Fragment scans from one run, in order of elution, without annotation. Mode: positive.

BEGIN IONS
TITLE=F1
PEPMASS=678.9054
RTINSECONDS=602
133.0853 100
102.0663 58
124.0798 45
177.1124 35
117.0902 26
146.0930 23
144.0765 19
155.0986 15
166.0899 14
168.1064 12
188.1030 11
99.0790 10
115.0743 9
221.1388 8
210.1155 8
134.0883 8
267.1706 7
294.2787 7
131.0697 6
254.2846 6
111.0719 5
384.2500 5
113.0586 5
157.1211 5
190.1196 5
272.2948 4
199.1253 4
265.1639 3
END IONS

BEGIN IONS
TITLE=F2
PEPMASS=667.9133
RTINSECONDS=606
133.0854 100
124.0798 53
102.0665 46
177.1123 45
384.2492 44
267.1704 36
146.0931 35
117.0902 25
497.3333 23
285.1815 22
221.1382 21
168.1064 18
155.0984 18
166.0901 15
356.2545 15
144.0766 14
199.1257 14
561.3508 12
253.1549 11
370.2345 10
143.1174 10
214.1440 9
175.1327 9
243.1525 8
210.1158 8
190.1199 8
188.1025 8
99.0798 8
END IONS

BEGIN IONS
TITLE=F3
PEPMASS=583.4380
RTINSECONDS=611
261.1599 100
213.1599 77
233.1648 61
374.2440 60
185.1649 47
120.0800 45
227.1754 41
326.2441 37
473.3124 28
360.2285 22
199.1803 21
558.4012 15
487.3282 15
445.3174 14
281.2224 13
253.2275 13
262.1631 13
375.2473 12
428.2908 11
329.2221 9
214.1629 8
474.3154 8
234.1680 8
315.2073 7
439.3286 7
301.2277 7
541.3752 6
327.2472 5
END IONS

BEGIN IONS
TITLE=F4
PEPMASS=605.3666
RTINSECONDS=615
133.0854 100
124.0802 56
177.1125 52
102.0665 52
146.0931 32
117.0902 28
155.0987 26
221.1387 18
144.0765 14
166.0903 13
99.0794 12
199.1254 12
168.1067 11
188.1029 9
115.0748 8
190.1204 8
586.3946 8
265.1642 7
157.1223 7
111.0718 6
210.1163 6
131.0695 6
232.1302 6
243.1511 6
113.0586 5
175.1323 5
175.0962 4
298.3106 4
END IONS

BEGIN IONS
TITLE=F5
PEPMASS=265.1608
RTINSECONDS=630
95.0845 100
224.2372 43
109.1003 40
123.1159 12
96.0881 10
225.2409 8
97.0999 7
137.1315 4
128.1433 3
110.1037 3
END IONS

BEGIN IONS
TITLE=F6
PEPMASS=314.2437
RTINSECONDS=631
294.3156 100
295.3199 24
95.0851 21
109.0999 14
288.2178 6
97.1017 5
149.0133 5
129.9953 5
142.9892 5
304.2482 4
200.2173 4
155.0649 4
217.1713 4
169.0148 4
120.0778 4
272.2323 4
251.1931 3
252.2677 3
117.0694 3
199.0058 3
155.9877 3
131.0844 3
105.9042 3
189.0519 3
161.0008 3
106.0885 3
129.1003 3
161.0499 3
END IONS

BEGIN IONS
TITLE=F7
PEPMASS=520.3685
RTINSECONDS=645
520.3718 100
133.0855 10
102.0666 9
124.0796 8
476.3451 7
502.3603 3
146.0929 3
251.1350 2
377.3137 2
177.1111 2
155.0987 2
477.3488 1
503.3659 1
168.1049 1
117.0904 1
378.3142 1
99.0795 1
207.1101 1
175.0943 1
221.1382 1
111.0730 1
235.1069 1
115.0735 1
518.3721 1
238.2150 1
131.0679 1
148.0383 1
458.3346 1
END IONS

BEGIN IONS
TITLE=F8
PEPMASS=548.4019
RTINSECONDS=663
133.0854 100
102.0663 98
124.0802 79
292.2642 75
274.2532 61
177.1122 36
405.3465 31
146.0924 26
155.0987 21
239.1381 19
117.0888 17
293.2658 17
546.3887 16
99.0800 13
168.1074 11
166.0911 11
115.0748 11
131.0704 10
275.2570 10
406.3497 9
199.1245 8
221.1377 8
111.0715 8
122.0625 7
190.1202 6
530.3932 5
195.1136 5
178.1148 5
END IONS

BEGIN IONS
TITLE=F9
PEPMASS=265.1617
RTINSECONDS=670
226.2529 100
97.1001 18
227.2568 14
111.1161 5
98.1036 2
END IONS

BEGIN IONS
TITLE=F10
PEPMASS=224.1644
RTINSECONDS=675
97.9896 100
95.0848 59
191.0865 49
97.1017 40
108.0423 26
116.9639 20
131.0698 18
156.0294 18
99.0796 17
181.1216 17
221.1077 17
107.0476 16
107.0845 16
208.1019 16
101.9203 15
96.0435 14
130.0412 14
190.0752 14
109.0986 14
114.0912 14
200.1013 13
97.0631 13
138.9772 13
95.9493 12
132.9459 12
135.0416 12
141.9596 12
168.0089 12
END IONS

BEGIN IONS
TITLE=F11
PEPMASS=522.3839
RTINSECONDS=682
522.3876 100
102.0666 43
133.0851 40
124.0800 29
146.0928 15
177.1125 14
478.3634 9
117.0897 8
155.0978 8
168.1070 7
108.0845 7
99.0794 5
134.0897 4
242.2462 4
115.0738 4
144.0766 3
199.1237 3
251.1340 3
479.3669 3
379.3357 3
140.0299 3
97.0645 2
519.4252 2
177.1326 2
101.0570 2
224.2363 2
100.9447 2
176.9934 2
END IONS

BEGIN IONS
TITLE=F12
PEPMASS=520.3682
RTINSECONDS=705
520.3721 100
102.0661 63
133.0857 53
124.0801 36
177.1124 21
252.2689 19
517.3717 17
146.0940 16
117.0912 13
99.0793 11
270.2802 10
168.1074 9
518.3807 8
108.0843 7
115.0748 6
155.1010 5
199.1262 5
175.0995 5
118.0940 5
383.3620 5
476.3457 4
179.1260 4
98.0640 4
134.0893 4
477.3448 4
188.1075 3
502.3492 3
131.0688 3
END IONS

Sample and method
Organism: Photorhabdus or Xenorhabdus
Instrument: impact
Preparation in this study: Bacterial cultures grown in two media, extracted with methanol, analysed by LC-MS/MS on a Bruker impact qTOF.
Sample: extract: methanol; material: bacterial culture extract; method: Bruker impact qTOF LC-MS/MS
Study: PhotoXeno Thai screen
